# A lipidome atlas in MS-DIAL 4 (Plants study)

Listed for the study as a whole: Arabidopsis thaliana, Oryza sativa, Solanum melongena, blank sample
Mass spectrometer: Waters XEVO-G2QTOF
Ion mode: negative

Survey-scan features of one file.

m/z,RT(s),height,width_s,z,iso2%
938.544,515,2.7e2,5,-,-
226.901,515,2.6e2,2,-,-
243.956,515,2.5e2,3,-,-
134.035,516,4.6e2,6,-,-
245.947,516,4.0e2,3,-,-
322.716,516,2.5e2,3,-,-
697.481,516,5.3e2,10,-,-
124.050,516,4.7e2,2,-,-
148.050,516,3.1e2,3,-,-
130.042,517,2.8e2,3,-,-
146.965,517,2.7e2,4,-,-
691.441,517,2.8e2,2,-,-
729.440,517,2.6e2,1,-,-
199.806,518,3.5e2,5,-,-
136.051,518,6.0e2,2,-,-
756.431,518,2.5e2,2,-,-
136.049,518,3.3e2,6,-,-
123.055,518,3.0e2,4,-,-
160.973,518,2.6e2,2,-,-
672.475,519,6.4e2,8,-,-
162.895,519,3.5e2,4,-,-
116.929,519,2.9e2,1,-,-
110.041,519,2.5e2,3,-,-
937.515,519,2.9e2,2,-,-
150.066,520,2.9e2,3,-,-
137.029,520,2.6e2,2,-,-
124.052,520,4.0e2,2,-,-
102.933,520,2.9e2,4,-,-
127.052,520,2.6e2,4,-,-
696.464,520,4.6e2,3,-,-
142.881,520,4.6e2,2,-,-
106.036,520,4.1e2,1,-,-
732.446,520,2.4e2,3,-,-
144.882,521,4.6e2,6,-,-
123.052,521,4.0e2,2,-,-
257.821,521,3.4e2,5,-,-
739.460,522,5.3e2,2,-,-
187.940,522,5.1e2,3,-,-
110.036,522,3.0e2,3,-,-
763.469,522,2.5e2,2,-,-
